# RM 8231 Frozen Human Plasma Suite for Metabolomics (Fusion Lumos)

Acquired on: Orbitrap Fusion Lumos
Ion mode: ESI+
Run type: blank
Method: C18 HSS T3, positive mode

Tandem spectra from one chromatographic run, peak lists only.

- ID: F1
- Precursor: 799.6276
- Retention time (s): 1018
# ProductMz | height %
184.0725 | 100
185.0758 | 33
186.0770 | 22
86.0957 | 14
124.9988 | 8
87.0991 | 3
187.0804 | 3

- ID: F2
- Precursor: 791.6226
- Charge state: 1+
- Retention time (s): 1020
# ProductMz | height %
184.0724 | 100
185.0757 | 32
186.0769 | 21
86.0956 | 13
124.9990 | 8
87.0990 | 4
60.0802 | 4

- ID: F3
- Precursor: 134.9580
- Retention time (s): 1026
# ProductMz | height %
56.9643 | 100
70.9797 | 92
88.9900 | 44
107.0002 | 24
121.0156 | 4
58.9421 | 4
84.9589 | 4
74.9747 | 3

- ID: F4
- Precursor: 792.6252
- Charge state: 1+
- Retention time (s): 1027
# ProductMz | height %
184.0724 | 100
186.0770 | 46
185.0758 | 43
86.0957 | 20
187.0800 | 10
264.2684 | 10
124.9989 | 8
87.0990 | 7
104.1067 | 4
60.0802 | 4

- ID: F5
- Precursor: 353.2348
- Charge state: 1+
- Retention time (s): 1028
# ProductMz | height %
339.2193 | 100
321.2091 | 52
56.9643 | 11
353.2349 | 6

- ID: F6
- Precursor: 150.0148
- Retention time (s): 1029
# ProductMz | height %
84.9589 | 100
85.9623 | 51
56.9643 | 37
55.9449 | 15
102.9694 | 12
103.9655 | 8
66.0414 | 6
122.0308 | 6
103.9729 | 6
73.9552 | 4

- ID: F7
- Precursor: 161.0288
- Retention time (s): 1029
# ProductMz | height %
115.0137 | 100
113.0180 | 27
127.0337 | 26
133.0242 | 20
129.0293 | 18
119.0181 | 13
105.0025 | 12
86.9920 | 8
68.9816 | 6
137.0285 | 6

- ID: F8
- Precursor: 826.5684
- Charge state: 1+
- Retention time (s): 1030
# ProductMz | height %
184.0724 | 100
86.0956 | 30
162.9549 | 10
124.9990 | 10
104.1062 | 5
71.0724 | 4
60.0802 | 3

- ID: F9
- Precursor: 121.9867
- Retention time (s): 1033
# ProductMz | height %
57.9343 | 100
107.9707 | 16
59.9400 | 5
89.9056 | 4
79.0536 | 3
107.0722 | 3

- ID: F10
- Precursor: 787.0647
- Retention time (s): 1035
# ProductMz | height %
184.0724 | 100
86.0956 | 14
185.0756 | 13
124.9989 | 7

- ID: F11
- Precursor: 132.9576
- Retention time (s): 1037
# ProductMz | height %
105.0025 | 100
86.9920 | 91
68.9816 | 59
119.0181 | 24
123.0130 | 13
101.0076 | 8
91.0233 | 6
104.9071 | 6
56.9418 | 5

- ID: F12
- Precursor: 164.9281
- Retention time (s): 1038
# ProductMz | height %
105.0025 | 100
119.0181 | 88
86.9920 | 85
68.9816 | 64
137.0286 | 20
56.9418 | 20
104.9626 | 16
123.0130 | 15
101.0076 | 15
132.9018 | 12

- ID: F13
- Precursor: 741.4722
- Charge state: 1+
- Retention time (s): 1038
# ProductMz | height %
477.2265 | 100
210.9666 | 46
154.9404 | 37
136.9300 | 34
228.9769 | 33
172.9509 | 30
459.2180 | 17
192.9561 | 16
339.2183 | 13
421.2001 | 11

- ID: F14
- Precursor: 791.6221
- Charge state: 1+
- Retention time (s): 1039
# ProductMz | height %
184.0723 | 100
185.0756 | 33
186.0767 | 23
371.2236 | 21
86.0958 | 14
124.9990 | 8
87.0992 | 4
60.0804 | 3

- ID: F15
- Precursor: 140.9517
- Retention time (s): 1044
# ProductMz | height %
113.0180 | 100
127.0336 | 31
99.0024 | 23
111.0224 | 10
80.9920 | 7
97.0068 | 6
95.0076 | 5
78.9963 | 5
60.9860 | 4
125.0380 | 4

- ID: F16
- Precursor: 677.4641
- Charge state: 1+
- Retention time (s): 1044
# ProductMz | height %
337.2031 | 100
319.1929 | 89
375.2191 | 34
313.2036 | 18
393.2296 | 9
331.2144 | 9
351.2185 | 7
98.9744 | 6
295.1926 | 4
355.2143 | 3

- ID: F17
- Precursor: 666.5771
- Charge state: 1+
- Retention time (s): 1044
# ProductMz | height %
666.5772 | 100
369.3502 | 18
95.0851 | 9
81.0692 | 9
319.1959 | 9
69.0692 | 7
268.1198 | 6
359.0249 | 6
86.0958 | 6
616.9636 | 6

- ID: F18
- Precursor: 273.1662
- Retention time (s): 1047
# ProductMz | height %
84.9588 | 100
273.1657 | 84
102.9693 | 11
214.9007 | 7
232.9105 | 6
56.9642 | 5
95.0846 | 4
147.1157 | 3

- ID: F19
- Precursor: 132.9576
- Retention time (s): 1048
# ProductMz | height %
105.0025 | 100
123.0130 | 72
119.0181 | 65
86.9921 | 24
104.9070 | 11
68.9817 | 10
109.0338 | 9
91.0233 | 6
70.0646 | 6
101.0079 | 5

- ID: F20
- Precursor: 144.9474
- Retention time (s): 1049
# ProductMz | height %
84.9589 | 100
56.9643 | 47
102.9694 | 12
130.9318 | 6
86.9419 | 4

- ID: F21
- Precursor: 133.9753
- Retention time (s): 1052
# ProductMz | height %
106.0033 | 100
87.9928 | 69
101.9490 | 52
69.9824 | 41
71.9512 | 28
119.9596 | 24
120.0190 | 23
105.0025 | 19
124.0139 | 18
56.9643 | 16

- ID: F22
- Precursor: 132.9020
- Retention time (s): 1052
# ProductMz | height %
105.0025 | 100
86.9920 | 83
68.9816 | 51
119.0180 | 23
123.0130 | 14
104.9070 | 10
101.0076 | 6
91.0232 | 6
132.9018 | 5
70.0645 | 5

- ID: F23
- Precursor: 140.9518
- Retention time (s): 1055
# ProductMz | height %
113.0180 | 100
127.0336 | 43
99.0024 | 26
111.0223 | 13
97.0068 | 9
76.9272 | 7
125.0380 | 5
78.9963 | 5
82.9462 | 3

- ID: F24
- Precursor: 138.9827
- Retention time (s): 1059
# ProductMz | height %
111.0224 | 100
74.9302 | 75
125.0380 | 60
97.0068 | 29
60.9572 | 24
74.9727 | 19
78.9964 | 16
93.0120 | 14
121.0388 | 12
93.0440 | 8

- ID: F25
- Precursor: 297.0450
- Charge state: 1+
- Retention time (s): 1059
# ProductMz | height %
297.0447 | 100
283.0290 | 98
285.0450 | 38
84.9588 | 34
266.9978 | 13
102.9694 | 5
267.0317 | 5
285.0117 | 5
265.0201 | 4
269.0100 | 3

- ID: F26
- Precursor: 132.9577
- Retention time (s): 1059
# ProductMz | height %
105.0025 | 100
86.9920 | 78
68.9816 | 50
119.0181 | 23
123.0130 | 15
104.9070 | 10
56.9418 | 10
101.0076 | 6
70.0646 | 6
91.0233 | 6

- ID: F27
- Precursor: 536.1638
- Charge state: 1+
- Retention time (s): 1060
# ProductMz | height %
299.0605 | 100
167.0544 | 36
80.9472 | 27
149.0437 | 18
91.0567 | 16
344.9763 | 15
73.0461 | 13
281.0506 | 12
107.9661 | 12
415.0356 | 12

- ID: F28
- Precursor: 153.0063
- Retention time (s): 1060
# ProductMz | height %
88.9518 | 100
56.9643 | 69
125.0380 | 58
70.9798 | 50
111.0224 | 48
106.9626 | 26
60.9572 | 25
104.9473 | 20
88.9902 | 20
121.0274 | 11

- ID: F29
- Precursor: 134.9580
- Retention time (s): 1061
# ProductMz | height %
56.9643 | 100
70.9797 | 81
84.9589 | 39
88.9900 | 38
107.0001 | 17
102.9693 | 5
95.0483 | 4
58.9421 | 3
74.9746 | 3

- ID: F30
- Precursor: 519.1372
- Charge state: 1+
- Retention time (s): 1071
# ProductMz | height %
300.0611 | 100
299.0605 | 95
167.0544 | 70
264.2674 | 56
73.0461 | 32
149.0439 | 31
91.0566 | 31
345.9753 | 30
168.0550 | 23
107.9658 | 21

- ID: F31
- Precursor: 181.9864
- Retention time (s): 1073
# ProductMz | height %
55.9339 | 100
90.9468 | 77
84.9588 | 70
150.0255 | 32
91.9546 | 31
85.9622 | 26
108.9572 | 24
164.0412 | 19
72.9364 | 19
105.9702 | 18

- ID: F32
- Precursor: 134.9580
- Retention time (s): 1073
# ProductMz | height %
84.9589 | 100
56.9643 | 61
70.9797 | 26
88.9899 | 16
102.9694 | 13
107.0001 | 12

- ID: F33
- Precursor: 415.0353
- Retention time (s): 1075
# ProductMz | height %
344.9747 | 100
91.0564 | 95
73.0460 | 67
415.0347 | 23
326.9655 | 7
313.2027 | 7
331.2141 | 4
302.1424 | 3
61.0099 | 3

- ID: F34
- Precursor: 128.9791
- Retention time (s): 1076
# ProductMz | height %
64.9267 | 100
114.9631 | 12
55.0538 | 4
68.9421 | 4
115.0137 | 4

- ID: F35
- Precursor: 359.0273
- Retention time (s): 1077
# ProductMz | height %
91.0566 | 100
359.0261 | 94
344.9754 | 81
73.0462 | 50
342.9954 | 15
331.2150 | 12
313.2034 | 8
324.9861 | 5
71.0850 | 5
57.0696 | 4

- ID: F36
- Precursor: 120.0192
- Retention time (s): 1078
# ProductMz | height %
55.9339 | 100
72.9365 | 26
90.9469 | 15
56.9417 | 7
106.0033 | 6
104.9625 | 6
57.9422 | 5
87.9928 | 4
103.0534 | 3

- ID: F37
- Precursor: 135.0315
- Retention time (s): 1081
# ProductMz | height %
84.9589 | 100
56.9643 | 39
102.9694 | 13
70.9796 | 7
88.9898 | 5
107.0001 | 5

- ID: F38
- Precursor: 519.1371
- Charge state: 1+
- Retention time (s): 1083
# ProductMz | height %
299.0601 | 100
167.0541 | 39
91.0564 | 23
344.9753 | 22
73.0460 | 22
149.0436 | 22
281.0504 | 11
239.0934 | 11
359.0271 | 10
415.0351 | 8

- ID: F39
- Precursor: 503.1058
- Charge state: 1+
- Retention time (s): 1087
# ProductMz | height %
299.0605 | 100
167.0546 | 64
344.9749 | 30
149.0441 | 28
91.0568 | 28
73.0464 | 25
239.0939 | 16
415.0343 | 16
359.0269 | 13
281.0504 | 11

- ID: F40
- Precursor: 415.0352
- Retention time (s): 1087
# ProductMz | height %
344.9743 | 100
91.0564 | 88
73.0460 | 63
415.0345 | 22
313.2036 | 7
326.9658 | 6
331.2144 | 4
399.0034 | 3

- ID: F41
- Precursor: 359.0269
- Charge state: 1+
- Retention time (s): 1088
# ProductMz | height %
91.0564 | 100
359.0267 | 99
73.0460 | 45
344.9756 | 32
342.9956 | 20
324.9857 | 7
57.0694 | 5
331.2156 | 4
95.0846 | 4
71.0851 | 3

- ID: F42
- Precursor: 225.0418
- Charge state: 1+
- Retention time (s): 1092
# ProductMz | height %
55.0537 | 100
84.9589 | 91
57.0693 | 91
81.0692 | 83
69.0692 | 78
83.0851 | 69
93.0690 | 52
79.0535 | 48
216.9656 | 47
67.0537 | 47

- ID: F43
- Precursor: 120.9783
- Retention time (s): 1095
# ProductMz | height %
84.9590 | 100
56.9643 | 61
65.0380 | 36
102.9695 | 13
70.9796 | 6
88.9898 | 5
107.0001 | 5
88.9518 | 5
111.0432 | 5
95.0484 | 4

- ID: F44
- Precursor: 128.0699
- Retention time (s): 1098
# ProductMz | height %
82.0644 | 100
70.0645 | 97
100.0749 | 72
128.0700 | 58
55.0538 | 36
57.0443 | 14
110.0592 | 14
67.0411 | 13
86.0592 | 9
54.0334 | 9

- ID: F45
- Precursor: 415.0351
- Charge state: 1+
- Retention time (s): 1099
# ProductMz | height %
344.9750 | 100
91.0565 | 88
73.0460 | 64
415.0356 | 19
326.9649 | 7
313.2029 | 5
345.0239 | 4
331.2147 | 4

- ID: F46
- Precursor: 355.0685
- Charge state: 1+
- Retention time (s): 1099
# ProductMz | height %
91.0566 | 100
286.0085 | 66
73.0461 | 65
285.0084 | 24
269.9780 | 15
92.0561 | 15
74.0457 | 12
74.0497 | 6
268.9774 | 4
61.0098 | 4

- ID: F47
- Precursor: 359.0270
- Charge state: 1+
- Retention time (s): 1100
# ProductMz | height %
359.0267 | 100
91.0564 | 89
73.0460 | 73
344.9748 | 22
342.9953 | 18
324.9851 | 13
341.0175 | 9
57.0694 | 4
61.0099 | 3
289.0023 | 3

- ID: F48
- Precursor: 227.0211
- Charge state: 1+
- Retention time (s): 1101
# ProductMz | height %
200.9174 | 100
67.0535 | 85
56.9641 | 84
84.9589 | 82
81.0692 | 78
154.9119 | 68
190.9332 | 68
218.9273 | 61
172.9232 | 61
109.1002 | 48

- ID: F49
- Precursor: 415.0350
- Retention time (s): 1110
# ProductMz | height %
344.9750 | 100
91.0565 | 86
73.0460 | 58
415.0354 | 24
313.2038 | 8
326.9660 | 7
331.2139 | 4
61.0099 | 3
345.0243 | 3

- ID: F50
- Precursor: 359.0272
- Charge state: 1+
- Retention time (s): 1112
# ProductMz | height %
359.0265 | 100
91.0564 | 87
73.0460 | 43
342.9957 | 20
344.9745 | 14
324.9846 | 6
57.0693 | 4
341.0180 | 4
71.0849 | 3

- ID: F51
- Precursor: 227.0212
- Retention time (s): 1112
# ProductMz | height %
227.0202 | 100
210.9898 | 25
57.0694 | 18
95.0846 | 15
84.9588 | 15
211.0095 | 14
56.9643 | 14
55.0539 | 13
69.0692 | 12
188.9700 | 11

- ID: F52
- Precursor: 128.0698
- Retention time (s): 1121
# ProductMz | height %
82.0644 | 100
70.0645 | 60
100.0749 | 52
128.0700 | 43
55.0538 | 32
57.0442 | 15
110.0591 | 13
67.0411 | 11
80.0487 | 7
54.0333 | 7

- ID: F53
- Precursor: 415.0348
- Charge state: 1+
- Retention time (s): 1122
# ProductMz | height %
344.9747 | 100
91.0564 | 92
73.0460 | 67
415.0351 | 22
326.9650 | 8
313.2037 | 7
399.0041 | 3

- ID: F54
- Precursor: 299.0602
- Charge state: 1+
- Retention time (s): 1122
# ProductMz | height %
284.0294 | 100
267.9977 | 40
282.0509 | 30
73.0462 | 20
84.9590 | 15
57.0692 | 13
91.0567 | 12
147.1568 | 9
62.9522 | 8

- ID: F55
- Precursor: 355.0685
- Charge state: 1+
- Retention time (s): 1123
# ProductMz | height %
91.0565 | 100
73.0461 | 66
286.0087 | 66
285.0085 | 23
92.0561 | 15
269.9780 | 12
74.0456 | 10
74.0496 | 8
268.9778 | 6

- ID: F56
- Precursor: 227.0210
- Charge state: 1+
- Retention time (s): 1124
# ProductMz | height %
227.0201 | 100
84.9588 | 28
57.0692 | 26
55.0537 | 19
210.9886 | 18
211.0083 | 17
69.0692 | 17
209.0101 | 15
216.9660 | 14
56.9643 | 14

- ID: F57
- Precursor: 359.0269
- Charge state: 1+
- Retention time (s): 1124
# ProductMz | height %
359.0265 | 100
91.0564 | 84
73.0460 | 61
342.9950 | 15
344.9749 | 13
324.9846 | 12
341.0170 | 8
57.0694 | 4
93.0534 | 3

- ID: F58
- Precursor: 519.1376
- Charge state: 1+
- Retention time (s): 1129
# ProductMz | height %
300.0611 | 100
299.0605 | 91
167.0544 | 70
91.0566 | 39
73.0461 | 38
345.9755 | 28
149.0441 | 27
344.9753 | 22
168.0556 | 21
416.0353 | 19

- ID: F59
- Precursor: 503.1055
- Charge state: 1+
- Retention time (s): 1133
# ProductMz | height %
299.0603 | 100
167.0546 | 65
91.0568 | 34
149.0441 | 30
344.9750 | 27
73.0463 | 26
239.0938 | 15
415.0351 | 14
359.0268 | 13
281.0501 | 10

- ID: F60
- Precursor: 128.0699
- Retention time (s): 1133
# ProductMz | height %
82.0644 | 100
128.0700 | 53
100.0748 | 51
70.0645 | 51
55.0538 | 35
57.0442 | 17
110.0592 | 14
67.0410 | 10
80.0487 | 8
54.0334 | 7

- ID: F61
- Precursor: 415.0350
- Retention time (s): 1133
# ProductMz | height %
344.9747 | 100
91.0564 | 95
73.0460 | 71
415.0351 | 29
326.9656 | 8
313.2040 | 5
61.0098 | 4
344.9256 | 3
345.0245 | 3

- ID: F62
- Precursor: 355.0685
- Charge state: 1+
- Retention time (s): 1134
# ProductMz | height %
91.0566 | 100
73.0462 | 78
286.0088 | 78
285.0080 | 25
269.9773 | 18
92.0562 | 16
74.0457 | 12
74.0497 | 7
268.9762 | 6
304.0201 | 5

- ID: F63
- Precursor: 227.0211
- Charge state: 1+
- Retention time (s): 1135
# ProductMz | height %
227.0201 | 100
57.0693 | 20
55.0537 | 19
210.9895 | 19
209.0096 | 18
84.9589 | 16
81.0692 | 15
211.0093 | 15
69.0693 | 15
93.0690 | 12

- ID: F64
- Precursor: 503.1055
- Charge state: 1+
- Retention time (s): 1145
# ProductMz | height %
299.0598 | 100
167.0545 | 74
91.0568 | 36
344.9742 | 33
149.0440 | 33
73.0463 | 28
239.0933 | 16
359.0262 | 14
415.0331 | 11
281.0504 | 10

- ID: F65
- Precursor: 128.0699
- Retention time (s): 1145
# ProductMz | height %
82.0644 | 100
70.0645 | 57
100.0749 | 48
128.0700 | 47
55.0538 | 41
57.0442 | 16
110.0592 | 14
67.0411 | 12
53.0382 | 10
80.0489 | 9

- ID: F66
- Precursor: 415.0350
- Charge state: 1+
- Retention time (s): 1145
# ProductMz | height %
91.0564 | 100
344.9749 | 97
73.0460 | 67
415.0345 | 19
326.9650 | 7
331.2122 | 4
313.2034 | 4
61.0098 | 4
345.0233 | 3

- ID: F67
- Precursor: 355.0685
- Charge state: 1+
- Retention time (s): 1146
# ProductMz | height %
91.0565 | 100
286.0085 | 63
73.0461 | 59
285.0080 | 27
92.0560 | 16
74.0456 | 13
269.9766 | 11
268.9769 | 6
74.0498 | 6
92.0616 | 4

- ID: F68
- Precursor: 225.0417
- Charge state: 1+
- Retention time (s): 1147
# ProductMz | height %
55.0537 | 100
210.9894 | 95
57.0693 | 93
69.0693 | 86
209.0107 | 86
84.9591 | 76
192.9802 | 72
67.0537 | 70
81.0692 | 69
97.1001 | 65

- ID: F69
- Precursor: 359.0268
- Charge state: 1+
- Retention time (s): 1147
# ProductMz | height %
359.0266 | 100
91.0564 | 99
73.0460 | 84
342.9951 | 20
344.9750 | 17
324.9841 | 15
341.0172 | 8
57.0695 | 4

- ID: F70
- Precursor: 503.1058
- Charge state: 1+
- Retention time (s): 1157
# ProductMz | height %
299.0599 | 100
167.0546 | 64
344.9742 | 30
149.0440 | 30
73.0463 | 26
91.0568 | 26
415.0337 | 16
239.0934 | 14
359.0258 | 10
281.0505 | 10

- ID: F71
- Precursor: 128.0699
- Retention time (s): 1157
# ProductMz | height %
82.0644 | 100
100.0749 | 46
70.0645 | 45
128.0700 | 41
55.0538 | 39
57.0442 | 14
67.0411 | 13
110.0592 | 10
54.0334 | 9
53.0381 | 8

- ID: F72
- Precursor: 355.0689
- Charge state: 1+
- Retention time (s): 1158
# ProductMz | height %
91.0566 | 100
73.0461 | 81
286.0089 | 72
285.0085 | 31
92.0562 | 18
269.9775 | 15
74.0457 | 11
74.0499 | 7
267.9984 | 5
61.0100 | 4

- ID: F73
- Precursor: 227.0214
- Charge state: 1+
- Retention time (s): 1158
# ProductMz | height %
227.0202 | 100
55.0536 | 32
81.0690 | 29
57.0694 | 28
69.0691 | 22
79.0536 | 19
67.0537 | 19
209.0098 | 17
90.9753 | 16
121.1001 | 15

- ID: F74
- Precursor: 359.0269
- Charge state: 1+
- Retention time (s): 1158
# ProductMz | height %
91.0564 | 100
359.0268 | 98
73.0460 | 75
344.9753 | 21
342.9955 | 17
324.9850 | 15
341.0170 | 8

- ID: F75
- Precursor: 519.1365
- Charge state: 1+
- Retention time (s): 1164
# ProductMz | height %
299.0601 | 100
167.0541 | 44
91.0564 | 21
344.9749 | 20
149.0437 | 17
73.0460 | 16
281.0502 | 10
415.0351 | 10
239.0937 | 9
359.0277 | 8

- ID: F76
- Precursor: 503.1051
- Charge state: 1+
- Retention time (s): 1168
# ProductMz | height %
299.0598 | 100
167.0545 | 66
91.0568 | 32
149.0440 | 32
344.9739 | 31
73.0463 | 24
239.0935 | 15
415.0338 | 15
359.0262 | 11
281.0497 | 11

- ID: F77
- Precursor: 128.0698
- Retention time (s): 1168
# ProductMz | height %
82.0644 | 100
70.0645 | 46
100.0748 | 44
128.0699 | 42
55.0538 | 32
57.0442 | 17
67.0411 | 13
110.0592 | 11
54.0333 | 7
80.0487 | 6

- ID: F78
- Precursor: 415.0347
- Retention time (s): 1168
# ProductMz | height %
344.9746 | 100
91.0564 | 90
73.0460 | 68
415.0353 | 27
326.9649 | 7
313.2042 | 5

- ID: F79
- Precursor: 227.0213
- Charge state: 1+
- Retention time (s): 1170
# ProductMz | height %
227.0202 | 100
55.0537 | 34
57.0693 | 31
81.0693 | 25
211.0084 | 24
67.0537 | 23
56.9644 | 20
84.9590 | 19
69.0693 | 16
209.0105 | 16

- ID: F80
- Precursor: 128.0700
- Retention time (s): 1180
# ProductMz | height %
82.0644 | 100
128.0700 | 51
100.0748 | 50
70.0645 | 44
55.0538 | 29
57.0442 | 14
110.0591 | 12
67.0410 | 10
80.0487 | 8
53.0381 | 7

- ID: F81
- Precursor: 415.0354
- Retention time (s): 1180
# ProductMz | height %
344.9748 | 100
91.0564 | 92
73.0460 | 71
415.0350 | 22
326.9666 | 7
313.2038 | 4
345.0232 | 3

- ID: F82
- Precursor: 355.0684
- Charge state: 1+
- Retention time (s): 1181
# ProductMz | height %
91.0566 | 100
286.0091 | 64
73.0461 | 59
285.0087 | 22
92.0560 | 11
269.9783 | 9
74.0456 | 9
74.0498 | 6
57.0694 | 4
92.0615 | 4

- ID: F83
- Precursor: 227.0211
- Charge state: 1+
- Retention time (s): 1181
# ProductMz | height %
227.0202 | 100
57.0694 | 33
55.0538 | 30
69.0694 | 29
84.9592 | 26
81.0692 | 22
210.9898 | 21
95.0852 | 21
67.0537 | 20
83.0847 | 19

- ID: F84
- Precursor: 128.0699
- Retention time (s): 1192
# ProductMz | height %
82.0644 | 100
70.0645 | 59
128.0700 | 53
100.0749 | 50
55.0538 | 31
57.0442 | 14
110.0591 | 14
67.0410 | 12
80.0487 | 9
54.0334 | 7

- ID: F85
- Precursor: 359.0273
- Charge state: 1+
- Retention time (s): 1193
# ProductMz | height %
91.0564 | 100
359.0270 | 99
73.0460 | 48
342.9958 | 19
344.9751 | 16
324.9855 | 7
341.0157 | 3

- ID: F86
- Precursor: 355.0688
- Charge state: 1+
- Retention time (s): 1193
# ProductMz | height %
91.0566 | 100
73.0462 | 66
286.0086 | 64
285.0081 | 25
92.0561 | 17
269.9778 | 11
74.0456 | 11
74.0498 | 6
268.9779 | 5
267.9983 | 4

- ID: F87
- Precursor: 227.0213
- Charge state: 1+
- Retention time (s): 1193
# ProductMz | height %
227.0201 | 100
55.0539 | 21
81.0693 | 19
84.9590 | 18
56.9642 | 18
210.9893 | 17
97.1003 | 16
57.0695 | 16
69.0693 | 16
79.0535 | 15

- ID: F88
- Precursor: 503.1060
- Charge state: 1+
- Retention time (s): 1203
# ProductMz | height %
299.0602 | 100
167.0546 | 65
149.0441 | 33
344.9749 | 33
91.0568 | 30
73.0463 | 30
415.0342 | 16
239.0938 | 15
359.0265 | 15
281.0504 | 12

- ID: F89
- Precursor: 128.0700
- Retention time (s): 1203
# ProductMz | height %
82.0644 | 100
70.0645 | 48
100.0748 | 46
128.0700 | 45
55.0538 | 31
57.0443 | 14
110.0592 | 13
67.0411 | 13
53.0381 | 9
80.0488 | 8

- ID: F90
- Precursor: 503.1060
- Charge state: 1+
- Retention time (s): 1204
# ProductMz | height %
300.0612 | 100
167.0543 | 85
299.0603 | 83
91.0565 | 44
73.0462 | 41
149.0440 | 38
345.9750 | 35
168.0546 | 30
344.9745 | 23
416.0354 | 23

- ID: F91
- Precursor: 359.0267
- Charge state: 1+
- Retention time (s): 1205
# ProductMz | height %
359.0267 | 100
91.0564 | 97
73.0460 | 73
344.9749 | 21
342.9954 | 18
324.9850 | 13
341.0178 | 9
61.0099 | 3
57.0696 | 3
95.0848 | 3

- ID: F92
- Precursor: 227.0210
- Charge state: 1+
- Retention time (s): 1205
# ProductMz | height %
227.0205 | 100
55.0537 | 29
210.9889 | 24
69.0693 | 21
57.0695 | 18
209.0105 | 17
93.0692 | 15
83.0850 | 15
211.0090 | 15
57.0330 | 13

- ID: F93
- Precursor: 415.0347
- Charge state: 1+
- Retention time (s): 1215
# ProductMz | height %
344.9749 | 100
91.0564 | 93
73.0460 | 59
415.0350 | 25
326.9653 | 7
313.2039 | 5
345.0231 | 4
61.0100 | 3

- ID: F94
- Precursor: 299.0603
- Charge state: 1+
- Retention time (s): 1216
# ProductMz | height %
284.0303 | 100
267.9987 | 44
282.0517 | 41
84.9592 | 23
91.0568 | 17
73.0462 | 16
266.0184 | 16
127.9965 | 13
172.1437 | 12

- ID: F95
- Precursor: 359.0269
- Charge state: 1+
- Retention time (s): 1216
# ProductMz | height %
359.0266 | 100
91.0564 | 71
73.0460 | 53
344.9750 | 14
342.9953 | 14
324.9845 | 11
341.0174 | 9

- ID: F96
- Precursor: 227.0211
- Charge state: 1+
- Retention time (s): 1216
# ProductMz | height %
227.0201 | 100
55.0536 | 28
57.0692 | 26
81.0689 | 23
210.9893 | 21
69.0693 | 20
95.0849 | 17
56.9643 | 15
83.0849 | 15
166.9451 | 14

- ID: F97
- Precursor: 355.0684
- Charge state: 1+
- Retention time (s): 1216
# ProductMz | height %
91.0566 | 100
286.0087 | 67
73.0462 | 63
285.0080 | 24
269.9768 | 15
92.0561 | 14
74.0456 | 12
268.9753 | 7
74.0498 | 5
152.9627 | 3

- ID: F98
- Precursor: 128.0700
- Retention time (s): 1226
# ProductMz | height %
82.0644 | 100
128.0700 | 48
100.0748 | 47
70.0645 | 47
55.0538 | 40
57.0442 | 15
67.0410 | 14
110.0591 | 11
54.0334 | 9
53.0381 | 8

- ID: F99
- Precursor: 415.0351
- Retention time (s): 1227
# ProductMz | height %
344.9746 | 100
91.0564 | 99
73.0460 | 71
415.0352 | 29
313.2027 | 8
326.9654 | 6
331.2139 | 4

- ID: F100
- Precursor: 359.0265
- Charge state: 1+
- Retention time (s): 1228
# ProductMz | height %
359.0266 | 100
91.0564 | 91
73.0460 | 73
342.9950 | 17
344.9749 | 14
324.9856 | 11
341.0175 | 9
61.0101 | 3
